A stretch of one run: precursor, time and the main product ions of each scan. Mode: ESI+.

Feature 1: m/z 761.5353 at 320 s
Tall [> 50 %]	703.5600
Medium [15–50 %]	184.0727
Short [≤ 15 %]	723.5537 / 702.5536 / 664.4630 / 186.0760 / 185.0764

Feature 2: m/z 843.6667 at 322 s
Tall [> 50 %]	826.6381 / 739.5028 / 559.3837 / 503.2922
Medium [15–50 %]	785.5796 / 783.5430 / 723.5383 / 444.2218 / 184.0739
Short [≤ 15 %]	840.8746 / 825.5796 / 812.5266 / 785.6354 / 785.5182 / 784.4587 / 757.5267 / 757.4946 / 723.5658 / 723.4988 / 680.4290 / 664.4565 / 649.4714 / 540.4706 / 447.2596 / 277.2163 / 221.1439 / 185.0799 / 133.0869

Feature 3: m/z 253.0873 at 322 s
Tall [> 50 %]	195.0370 / 116.9686
Medium [15–50 %]	59.0635
Short [≤ 15 %]	253.0903 / 152.9914 / 134.9784 / 114.9539 / 88.9377

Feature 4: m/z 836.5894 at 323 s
Tall [> 50 %]	778.5377
Medium [15–50 %]	836.5834
Short [≤ 15 %]	777.5077 / 776.4924 / 776.4560 / 724.5914 / 184.0742

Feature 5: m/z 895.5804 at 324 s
Tall [> 50 %]	701.5601
Medium [15–50 %]	895.5881 / 184.0740

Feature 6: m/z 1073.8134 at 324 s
Tall [> 50 %]	723.5410
Medium [15–50 %]	1073.8013 / 1013.6128 / 724.5311 / 664.4871 / 583.2501
Short [≤ 15 %]	1038.7039 / 1013.7567 / 791.6182 / 707.5837 / 665.4312 / 664.4490 / 625.5172 / 584.2523 / 584.2323 / 582.2576 / 540.4830

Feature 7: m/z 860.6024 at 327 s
Tall [> 50 %]	860.6021
Medium [15–50 %]	842.5917 / 518.4910
Short [≤ 15 %]	802.5253 / 801.4581 / 800.5481 / 800.5172 / 800.4323 / 798.4752 / 775.4963 / 741.4611 / 680.5428 / 675.5303 / 617.4243 / 606.2930 / 536.5059 / 500.4812 / 264.2674 / 262.2529 / 184.0731 / 100.1124

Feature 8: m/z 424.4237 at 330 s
Tall [> 50 %]	364.2555 / 59.0622
Medium [15–50 %]	424.4252 / 407.3336 / 364.7569 / 355.2514 / 162.9463
Short [≤ 15 %]	407.3824 / 407.2371 / 394.2778 / 373.2987 / 373.2632 / 368.8117 / 364.2006 / 355.7568 / 294.2088 / 250.2777 / 250.2571 / 250.2395 / 239.1603 / 239.1413 / 230.2498 / 222.0229 / 180.9553 / 167.0322 / 149.0247 / 136.9313 / 133.0831

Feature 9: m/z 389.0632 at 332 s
Tall [> 50 %]	195.0360
Medium [15–50 %]	371.0545 / 116.9682
Short [≤ 15 %]	389.0684 / 134.9785

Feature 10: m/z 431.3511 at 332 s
Tall [> 50 %]	237.0821 / 195.0348
Medium [15–50 %]	413.3520 / 167.0692 / 166.0947 / 165.0906 / 116.9668
Short [≤ 15 %]	416.3474 / 403.3456 / 385.3517 / 375.3154 / 291.2117 / 249.1687 / 221.1457 / 221.1138 / 207.1013 / 206.1306 / 193.0844 / 179.1013 / 179.0661 / 178.0946 / 167.0956 / 165.0513 / 164.1146 / 151.0746 / 137.0586 / 71.0871 / 57.0714

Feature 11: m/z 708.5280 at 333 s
Tall [> 50 %]	708.5355
Short [≤ 15 %]	668.4325 / 642.4135 / 621.3411 / 593.5161 / 506.5065 / 488.4824 / 184.0703 / 88.0773

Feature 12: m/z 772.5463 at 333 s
Tall [> 50 %]	772.5457
Medium [15–50 %]	712.5434
Short [≤ 15 %]	714.4719 / 711.5524 / 653.4959 / 653.4773 / 653.4443 / 652.4720 / 578.4654 / 529.4894 / 496.3426 / 184.0731

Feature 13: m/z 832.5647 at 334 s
Tall [> 50 %]	832.5743 / 774.5615
Medium [15–50 %]	184.0744
Short [≤ 15 %]	815.4330 / 780.4953 / 774.6629 / 773.5494 / 687.4854 / 676.4711 / 676.4343 / 652.4847 / 647.4835 / 647.4453 / 606.4380 / 551.3620 / 550.3589 / 429.3706

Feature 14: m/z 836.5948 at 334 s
Tall [> 50 %]	778.5366
Medium [15–50 %]	836.5978
Short [≤ 15 %]	184.0725

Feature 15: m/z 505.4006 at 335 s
Tall [> 50 %]	505.3993 / 59.0628
Short [≤ 15 %]	447.3796 / 445.3516 / 195.0367 / 165.0870

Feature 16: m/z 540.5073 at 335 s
Tall [> 50 %]	327.2031 / 59.0618
Medium [15–50 %]	265.1727 / 239.1501 / 195.0382 / 177.1108 / 133.0835
Short [≤ 15 %]	523.1503 / 239.1835 / 89.0615

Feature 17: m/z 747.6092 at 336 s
Tall [> 50 %]	689.5562 / 184.0740
Short [≤ 15 %]	745.1809 / 729.6172 / 729.5811 / 689.6220 / 553.4058

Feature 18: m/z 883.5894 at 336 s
Tall [> 50 %]	689.5570
Medium [15–50 %]	883.5847 / 184.0740
Short [≤ 15 %]	852.5341 / 825.6030 / 825.5740 / 823.5133 / 776.5353 / 776.5010

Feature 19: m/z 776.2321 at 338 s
Tall [> 50 %]	776.2297 / 717.4447 / 593.4509
Medium [15–50 %]	730.5312 / 445.1226 / 429.0934 / 371.0996 / 355.0676 / 341.0177 / 281.0494 / 184.0725
Short [≤ 15 %]	754.5340 / 741.1830 / 730.5618 / 571.4808 / 503.1140 / 503.0960 / 389.1122 / 297.0820 / 266.9993 / 223.0652 / 146.9838

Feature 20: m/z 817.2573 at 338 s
Tall [> 50 %]	817.2588
Short [≤ 15 %]	806.5854 / 800.5983 / 800.5312 / 800.4954 / 759.5677 / 758.5856 / 754.4438 / 752.5107 / 744.4535 / 730.5659 / 730.5298 / 644.4745 / 623.4139 / 582.3576 / 526.2783 / 491.2986 / 470.2367 / 429.3633 / 428.0231 / 371.0497 / 364.1940 / 234.1898 / 219.1752 / 195.0332 / 184.0736 / 179.1070 / 59.0632

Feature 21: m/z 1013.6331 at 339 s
Tall [> 50 %]	1013.6353 / 584.2629 / 429.3712
Short [≤ 15 %]	951.5377 / 951.4673 / 909.4809 / 613.5193 / 585.2701 / 583.2873 / 583.2595 / 299.1365 / 286.1313

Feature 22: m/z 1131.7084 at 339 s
Tall [> 50 %]	1131.7065 / 584.2574
Medium [15–50 %]	1013.6335 / 429.3721
Short [≤ 15 %]	753.5291 / 752.5199 / 583.2541 / 299.1385

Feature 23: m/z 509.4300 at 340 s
Tall [> 50 %]	509.4265 / 315.1636
Medium [15–50 %]	449.0034 / 59.0620
Short [≤ 15 %]	195.0422 / 177.0955 / 116.9684 / 86.0940

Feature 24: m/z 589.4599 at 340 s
Tall [> 50 %]	589.4604
Medium [15–50 %]	395.0719 / 201.0423
Short [≤ 15 %]	571.4376 / 553.4294 / 531.4064 / 485.0618 / 445.0169 / 427.0154 / 426.9995 / 395.1039 / 195.0402 / 59.0638

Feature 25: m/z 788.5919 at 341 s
Tall [> 50 %]	730.5347
Medium [15–50 %]	788.5900 / 184.0726

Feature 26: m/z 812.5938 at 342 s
Tall [> 50 %]	754.5359
Medium [15–50 %]	184.0722
Short [≤ 15 %]	804.5468 / 752.5535 / 752.5132 / 627.5380

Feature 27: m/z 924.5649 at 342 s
Tall [> 50 %]	730.5333
Medium [15–50 %]	924.5704
Short [≤ 15 %]	184.0718

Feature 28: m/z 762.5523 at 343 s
Tall [> 50 %]	762.5416
Medium [15–50 %]	184.0720
Short [≤ 15 %]	760.1064 / 760.0793 / 704.5447 / 704.5028 / 621.4876 / 512.3463

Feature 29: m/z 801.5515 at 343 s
Tall [> 50 %]	801.5474 / 219.1747
Medium [15–50 %]	784.5233
Short [≤ 15 %]	798.9766 / 728.4614 / 220.1447 / 203.1433

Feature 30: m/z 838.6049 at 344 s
Tall [> 50 %]	780.5500
Medium [15–50 %]	838.5967
Short [≤ 15 %]	184.0724

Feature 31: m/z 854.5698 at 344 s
Tall [> 50 %]	854.5660
Medium [15–50 %]	577.5182 / 184.0735
Short [≤ 15 %]	851.8201 / 837.5438

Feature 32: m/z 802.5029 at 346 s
Tall [> 50 %]	220.1778 / 219.1747
Medium [15–50 %]	785.5281
Short [≤ 15 %]	799.9819 / 743.4570 / 729.4633 / 619.4662 / 203.1432

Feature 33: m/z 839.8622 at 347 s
Tall [> 50 %]	781.5544
Short [≤ 15 %]	780.5518 / 579.5322 / 184.0732

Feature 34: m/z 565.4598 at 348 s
Tall [> 50 %]	371.0588
Medium [15–50 %]	489.3909 / 195.0349
Short [≤ 15 %]	429.3815 / 429.3633 / 379.2013 / 329.0057 / 311.0027 / 295.0014 / 286.9667 / 268.9515 / 177.0815 / 116.9713 / 59.0626

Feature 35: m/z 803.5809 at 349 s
Tall [> 50 %]	220.1781 / 219.1752
Medium [15–50 %]	786.5307 / 744.4630 / 620.4712 / 221.1808
Short [≤ 15 %]	800.9794 / 743.4595 / 619.4664 / 598.4911 / 203.1434 / 184.0736 / 146.9820

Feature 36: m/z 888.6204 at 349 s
Tall [> 50 %]	830.5678
Medium [15–50 %]	888.6152
Short [≤ 15 %]	184.0733

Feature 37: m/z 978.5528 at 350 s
Tall [> 50 %]	784.5646
Medium [15–50 %]	830.6036 / 783.5511 / 782.5497 / 195.0345
Short [≤ 15 %]	918.5192 / 831.5695 / 830.5442 / 802.5590 / 784.6071 / 783.5823 / 782.5780 / 781.5597 / 780.5697 / 725.5516 / 185.0753 / 184.0726

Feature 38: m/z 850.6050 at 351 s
Tall [> 50 %]	792.5490
Medium [15–50 %]	850.5998
Short [≤ 15 %]	184.0727

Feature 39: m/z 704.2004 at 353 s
Tall [> 50 %]	184.0738
Medium [15–50 %]	185.0762
Short [≤ 15 %]	702.3153 / 686.5652 / 184.9628 / 125.0004 / 86.0977

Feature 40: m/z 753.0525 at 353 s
Tall [> 50 %]	725.5536 / 703.5710
Medium [15–50 %]	743.4581 / 666.4810 / 619.4647 / 542.4926 / 184.0730
Short [≤ 15 %]	753.0505 / 726.5553 / 704.5795 / 667.4827 / 666.5261 / 620.4575 / 524.3135

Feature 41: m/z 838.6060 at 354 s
Tall [> 50 %]	780.5504
Short [≤ 15 %]	838.6035 / 184.0737

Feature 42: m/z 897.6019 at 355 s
Tall [> 50 %]	703.5731
Medium [15–50 %]	897.5994 / 184.0732

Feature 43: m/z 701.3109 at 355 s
Tall [> 50 %]	184.0716
Short [≤ 15 %]	683.5447 / 125.0015

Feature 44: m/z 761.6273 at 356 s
Tall [> 50 %]	703.5717
Medium [15–50 %]	184.0732
Short [≤ 15 %]	761.6175

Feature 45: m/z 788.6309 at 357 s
Tall [> 50 %]	788.6212
Medium [15–50 %]	647.5000 / 184.0733
Short [≤ 15 %]	786.0922 / 780.5485 / 770.6052 / 730.5362 / 728.5371 / 603.5335 / 125.0014

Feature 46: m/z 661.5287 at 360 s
Tall [> 50 %]	661.5200 / 520.5057
Medium [15–50 %]	502.4973
Short [≤ 15 %]	643.5135 / 600.4689 / 280.2628 / 264.2694

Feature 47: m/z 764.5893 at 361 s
Tall [> 50 %]	706.5349
Medium [15–50 %]	623.4996 / 184.0732

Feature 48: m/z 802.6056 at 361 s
Tall [> 50 %]	744.5508
Medium [15–50 %]	743.4594 / 619.4662 / 184.0734
Short [≤ 15 %]	782.5580 / 781.5529 / 780.5524 / 219.1752

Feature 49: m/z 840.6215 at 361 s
Tall [> 50 %]	782.5668
Medium [15–50 %]	840.6171
Short [≤ 15 %]	184.0738

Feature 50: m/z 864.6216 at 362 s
Tall [> 50 %]	806.5671
Medium [15–50 %]	864.6207
Short [≤ 15 %]	184.0739

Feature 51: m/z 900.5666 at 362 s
Tall [> 50 %]	706.5342
Medium [15–50 %]	900.5718
Short [≤ 15 %]	818.4955 / 806.5781 / 184.0729

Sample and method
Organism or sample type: Homo sapiens
This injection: material: fasted plasma; clinical group: bipolar disorder (type I); method: positive mode QTOF
Dataset: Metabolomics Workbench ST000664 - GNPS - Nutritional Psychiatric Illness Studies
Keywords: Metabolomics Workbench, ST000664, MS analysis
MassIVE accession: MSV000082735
